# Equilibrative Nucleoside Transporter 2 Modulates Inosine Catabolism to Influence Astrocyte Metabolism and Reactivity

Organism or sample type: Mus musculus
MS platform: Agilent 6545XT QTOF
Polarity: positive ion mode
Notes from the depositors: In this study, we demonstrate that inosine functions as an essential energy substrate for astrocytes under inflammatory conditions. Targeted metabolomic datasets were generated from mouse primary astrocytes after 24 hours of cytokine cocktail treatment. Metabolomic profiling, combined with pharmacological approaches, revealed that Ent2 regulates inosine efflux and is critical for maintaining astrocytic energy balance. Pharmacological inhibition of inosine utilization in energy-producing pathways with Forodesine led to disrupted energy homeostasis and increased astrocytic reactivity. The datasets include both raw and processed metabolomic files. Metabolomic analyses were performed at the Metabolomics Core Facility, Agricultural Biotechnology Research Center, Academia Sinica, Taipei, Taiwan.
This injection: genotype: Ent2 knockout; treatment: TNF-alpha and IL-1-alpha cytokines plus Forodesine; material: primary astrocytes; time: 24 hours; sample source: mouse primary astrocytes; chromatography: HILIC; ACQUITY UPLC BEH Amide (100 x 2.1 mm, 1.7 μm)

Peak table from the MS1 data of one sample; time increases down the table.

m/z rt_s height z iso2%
414.988 272 7.8e2 - -
484.891 272 5.2e2 - -
192.025 272 5.1e2 - -
330.214 272 4.1e2 - -
247.952 272 4.1e2 - -
129.102 272 1.5e3 - -
142.142 272 7.2e2 - -
156.077 272 3.8e2 - -
99.099 273 7.8e2 - -
130.142 274 1.4e3 - -
144.927 274 6.3e2 - -
95.060 274 3.7e2 - -
162.899 274 3.6e2 - -
108.080 274 3.4e2 - -
298.813 275 5.3e2 - -
282.839 275 3.8e2 - -
338.806 275 3.5e2 - -
184.180 275 2.7e2 - -
354.779 275 4.4e2 - -
123.055 275 3.1e2 - -
82.998 276 4.1e2 - -
201.102 276 3.0e2 - -
399.200 277 3.3e2 - -
402.930 277 4.7e2 - -
135.044 277 3.4e2 - -
233.937 277 3.3e2 - -
347.085 278 7.7e2 - -
215.964 278 5.7e2 - -
88.039 278 5.4e2 - -
74.024 278 5.1e2 - -
440.887 278 4.3e2 - -
249.910 278 4.2e2 - -
424.913 278 3.4e2 - -
209.956 278 7.0e2 - -
418.904 278 3.4e2 - -
437.302 278 2.8e2 - -
95.060 280 4.0e2 - -
204.226 280 3.6e2 - -
210.086 281 7.3e2 - -
100.075 281 5.5e2 - -
77.038 281 4.5e2 - -
75.092 281 3.0e2 - -
116.071 282 1.3e3 - -
181.109 282 9.4e2 - -
245.113 282 7.1e2 - -
159.149 282 3.5e2 - -
70.065 282 9.0e2 - -
128.126 282 8.4e2 - -
162.076 282 5.4e2 - -
198.087 282 4.2e2 - -
83.050 282 3.2e2 - -
73.085 283 8.9e2 - -
338.805 284 5.6e2 - -
103.955 284 4.1e2 - -
82.998 284 3.8e2 - -
178.873 284 1.0e3 - -
121.065 284 2.9e2 - -
420.750 285 5.6e2 - -
157.169 285 3.0e2 - -
156.101 285 1.2e3 - -
436.724 285 4.4e2 - -
110.096 286 1.5e3 - -
162.899 286 5.2e2 - -
298.813 286 6.8e2 - -
208.038 286 4.3e2 - -
75.091 286 3.5e2 - -
120.065 287 5.6e2 - -
282.839 287 5.1e2 - -
79.054 287 4.0e2 - -
249.108 287 5.2e2 - -
130.050 288 4.6e2 - -
109.076 288 3.3e2 - -
165.054 288 4.2e2 - -
136.062 288 3.3e2 - -
463.958 289 1.6e3 - -
330.072 289 1.3e3 - -
501.913 289 5.2e2 - -
204.225 289 3.9e2 - -
523.896 289 3.7e2 - -
463.317 289 3.0e2 - -
447.984 289 1.2e3 - -
179.049 289 9.4e2 - -
485.940 289 8.7e2 - -
348.044 289 4.3e2 - -
125.071 289 4.2e2 - -
162.021 290 4.0e2 - -
111.080 290 2.8e2 - -
199.200 290 2.6e2 - -
100.112 290 5.4e2 - -
222.053 291 7.5e2 - -
196.856 291 4.3e2 - -
59.060 292 2.6e2 - -
169.085 292 2.5e2 - -
153.138 292 6.3e2 - -
121.101 293 3.4e2 - -
79.054 293 2.6e2 - -
98.975 294 1.4e3 - -
210.196 295 5.1e2 - -
354.778 295 5.0e2 - -
130.159 295 4.2e2 - -
560.077 295 4.4e2 - -
436.724 295 3.5e2 - -
113.060 296 2.5e2 - -
282.839 296 5.7e2 - -
90.110 296 5.2e2 - -
404.776 296 3.5e2 - -
402.234 297 4.6e2 - -
144.927 298 8.6e2 - -
138.066 298 5.7e2 - -
246.181 298 4.6e2 - -
129.102 298 3.4e2 - -
121.064 298 2.4e2 - -
101.060 299 2.8e2 - -
79.054 299 2.8e2 - -
468.093 300 5.9e2 - -
266.865 300 2.6e2 - -
386.024 300 7.4e2 - -
426.046 300 7.3e2 - -
423.980 300 4.4e2 - -
370.052 300 4.3e2 - -
408.008 300 3.9e2 - -
322.831 300 3.5e2 - -
125.107 301 1.1e3 - -
116.107 301 5.8e2 - -
119.035 301 3.3e2 - -
165.054 301 3.2e2 - -
99.044 301 4.5e2 - -
75.091 301 4.0e2 - -
225.131 302 5.1e2 - -
202.179 302 4.6e2 - -
330.231 302 3.4e2 - -
147.169 302 7.2e2 - -
261.174 303 8.7e2 - -
322.259 304 4.8e2 - -
705.980 304 4.7e2 - -
129.101 304 3.4e2 - -
630.069 304 1.2e3 - -
668.024 304 9.6e2 - -
683.999 304 8.9e2 - -
111.080 304 4.0e2 - -
121.101 305 4.4e2 - -
102.055 305 4.0e2 - -
127.075 305 2.9e2 - -
345.130 305 2.9e2 - -
186.075 305 6.7e2 - -
59.060 305 3.9e2 - -
101.060 305 3.7e2 - -
122.081 306 5.0e2 - -
446.134 306 4.4e2 - -
87.055 306 3.9e2 - -
115.076 306 3.6e2 - -
139.075 306 2.4e2 - -
123.055 306 9.6e2 - -
333.195 306 7.2e2 - -
81.913 306 6.0e2 - -
331.197 306 5.7e2 - -
113.060 306 4.6e2 - -
109.064 306 4.3e2 - -
103.086 306 4.1e2 - -
375.098 307 9.6e2 - -
702.069 307 9.0e2 - -
212.841 307 7.9e2 - -
196.868 307 4.9e2 - -
463.317 307 3.7e2 - -
100.076 307 3.2e2 - -
137.097 307 2.9e2 - -
159.168 307 1.2e3 - -
686.097 307 5.5e2 - -
125.071 307 3.4e2 - -
108.080 308 4.3e2 - -
437.302 308 3.9e2 - -
157.169 308 3.3e2 - -
335.073 308 5.0e2 - -
162.899 309 3.7e2 - -
213.207 309 4.3e2 - -
298.813 310 5.8e2 - -
354.778 310 3.6e2 - -
58.065 310 1.1e3 - -
144.927 310 8.7e2 - -
178.873 310 6.3e2 - -
103.955 310 5.1e2 - -
282.839 310 4.2e2 - -
338.806 310 4.2e2 - -
420.751 310 3.0e2 - -
94.930 311 3.8e2 - -
204.226 311 3.4e2 - -
399.347 311 3.4e2 - -
79.054 312 3.3e2 - -
130.159 312 4.0e2 - -
429.239 312 3.5e2 - -
139.050 312 3.2e2 - -
78.984 313 5.4e2 - -
97.028 313 4.6e2 - -
169.086 313 4.0e2 - -
511.095 313 1.5e3 - -
446.134 313 4.3e2 - -
348.070 313 4.0e2 - -
700.147 314 8.6e2 - -
269.944 314 5.5e2 - -
402.097 314 2.6e2 - -
634.113 314 1.5e3 - -
234.025 314 1.2e3 - -
194.033 314 9.9e2 - -
672.068 314 9.1e2 - -
656.094 314 7.7e2 - -
490.225 314 7.2e2 - -
184.073 314 6.7e2 - -
98.000 314 6.0e2 - -
91.054 314 4.2e2 - -
115.075 314 3.9e2 - -
154.059 314 3.8e2 - -
451.239 314 3.4e2 - -
152.022 315 1.6e3 - -
564.082 315 9.8e2 - -
548.107 315 7.2e2 - -
87.055 315 6.7e2 - -
227.125 315 4.9e2 - -
253.970 315 3.8e2 - -
389.903 315 3.3e2 - -
82.914 315 4.9e2 - -
170.033 316 6.4e2 - -
174.896 316 4.5e2 - -
139.075 316 3.1e2 - -
107.086 316 2.5e2 - -
196.877 316 6.6e2 - -
212.851 316 4.9e2 - -
90.110 316 4.1e2 - -
463.316 316 3.4e2 - -
94.930 317 4.3e2 - -
176.875 317 1.5e3 - -
144.927 317 4.5e2 - -
153.091 318 3.6e2 - -
75.092 318 3.1e2 - -
125.071 318 3.0e2 - -
79.054 318 2.7e2 - -
109.101 318 4.3e2 - -
104.071 318 3.8e2 - -
405.009 319 1.5e3 - -
362.015 319 6.1e2 - -
264.089 319 5.5e2 - -
346.040 319 4.8e2 - -
605.016 319 4.7e2 - -
108.080 319 2.6e2 - -
324.059 319 1.5e3 - -
447.066 319 1.1e3 - -
446.947 319 7.0e2 - -
167.107 319 5.0e2 - -
102.055 319 4.4e2 - -
122.081 319 4.3e2 - -
430.972 319 3.6e2 - -
97.028 320 1.6e3 - -
697.099 320 1.1e3 - -
156.149 320 6.5e2 - -
735.055 320 5.5e2 - -
111.080 320 4.1e2 - -
119.035 320 3.1e2 - -
408.991 320 1.3e3 - -
424.965 320 1.3e3 - -
462.920 320 4.4e2 - -
110.034 320 4.1e2 - -
393.017 320 4.0e2 - -
81.070 321 5.1e2 - -
116.071 321 4.0e2 - -
186.197 321 3.3e2 - -
484.902 321 3.2e2 - -
213.207 321 3.2e2 - -
147.169 322 5.5e2 - -
144.927 322 4.5e2 - -
345.130 322 2.7e2 - -
121.064 323 2.8e2 - -
203.150 323 1.3e3 - -
196.877 323 7.4e2 - -
86.060 323 5.7e2 - -
201.102 323 5.3e2 - -
59.061 323 4.2e2 - -
139.050 323 3.8e2 - -
103.086 323 3.2e2 - -
137.096 323 2.5e2 - -
103.955 324 5.1e2 - -
399.347 324 4.0e2 - -
174.896 324 1.2e3 - -
294.854 324 8.0e2 - -
278.880 324 4.2e2 - -
142.947 324 4.1e2 - -
158.921 325 8.0e2 - -
302.923 325 2.9e2 - -
356.075 326 1.1e3 - -
252.053 326 4.3e2 - -
280.963 326 4.8e2 - -
416.860 327 5.3e2 - -
400.899 327 3.9e2 - -
80.974 327 3.8e2 - -
450.017 328 9.0e2 - -
348.070 328 5.2e2 - -
256.899 328 3.1e2 - -
465.991 328 1.4e3 - -
590.240 329 5.9e2 - -
111.081 329 3.7e2 - -
165.054 329 2.9e2 - -
91.054 330 3.2e2 - -
324.059 330 4.8e2 - -
299.941 332 3.2e2 - -
164.008 333 1.4e3 - -
305.027 333 1.1e3 - -
251.982 333 3.9e2 - -
84.045 333 8.5e2 - -
321.001 333 8.0e2 - -
153.091 333 3.4e2 - -
283.045 334 1.3e3 - -
120.966 334 6.6e2 - -
182.081 334 3.6e2 - -
348.070 334 3.3e2 - -
462.019 334 3.1e2 - -
211.038 334 6.7e2 - -
130.050 334 6.3e2 - -
342.982 334 4.5e2 - -
532.185 334 4.4e2 - -
193.028 334 3.7e2 - -
201.963 335 1.2e3 - -
185.990 335 3.8e2 - -
201.102 335 5.5e2 - -
113.060 335 4.8e2 - -
123.055 335 4.4e2 - -
200.139 335 4.2e2 - -
217.938 336 8.8e2 - -
125.071 336 3.8e2 - -
223.977 336 8.6e2 - -
111.080 336 4.6e2 - -
109.076 336 3.6e2 - -
123.117 336 3.1e2 - -
250.987 336 2.7e2 - -
132.076 337 4.0e2 - -
127.075 337 3.8e2 - -
427.377 337 2.8e2 - -
107.086 337 3.0e2 - -
139.050 337 2.5e2 - -
158.922 338 3.6e2 - -
399.346 338 4.2e2 - -
165.054 338 4.0e2 - -
766.122 339 6.0e2 - -
104.071 339 5.3e2 - -
139.076 339 3.4e2 - -
212.851 339 2.9e2 - -
291.129 339 1.1e3 - -
95.086 339 7.0e2 - -
346.126 339 5.3e2 - -
750.148 339 4.4e2 - -
121.101 339 4.3e2 - -
78.985 339 3.8e2 - -
130.159 339 2.9e2 - -
93.070 340 7.0e2 - -
427.094 340 6.8e2 - -
109.101 340 5.5e2 - -
167.107 340 4.7e2 - -
155.070 340 3.3e2 - -
122.081 340 3.1e2 - -
294.854 340 5.3e2 - -
86.060 340 5.0e2 - -
278.880 340 4.9e2 - -
101.060 340 4.9e2 - -
109.064 340 3.9e2 - -
91.054 340 3.5e2 - -
79.054 340 3.4e2 - -
136.931 340 2.9e2 - -
110.071 341 6.1e2 - -
115.076 341 5.3e2 - -
169.085 341 4.6e2 - -
442.964 341 3.1e2 - -
180.904 341 3.0e2 - -
149.024 341 7.9e2 - -
405.008 341 6.9e2 - -
97.028 341 5.8e2 - -
81.070 341 5.5e2 - -
748.296 341 4.9e2 - -
196.877 341 4.5e2 - -
491.227 342 4.2e2 - -
138.066 342 3.8e2 - -
342.017 343 1.0e3 - -
366.053 343 9.8e2 - -
341.988 344 1.1e3 - -
56.049 344 7.8e2 - -
357.961 344 6.0e2 - -
162.955 344 5.6e2 - -
326.013 344 4.7e2 - -
397.202 344 4.6e2 - -
158.950 344 4.0e2 - -
202.976 345 1.6e3 - -
405.095 345 1.5e3 - -
469.152 345 5.6e2 - -
550.204 345 6.2e2 - -
604.256 345 5.6e2 - -
451.141 346 9.9e2 - -
127.004 346 8.9e2 - -
244.039 347 7.0e2 - -
304.096 347 6.9e2 - -
102.091 347 4.9e2 - -
143.154 347 4.3e2 - -
340.028 348 1.4e3 - -
287.089 348 6.0e2 - -
290.145 348 4.6e2 - -
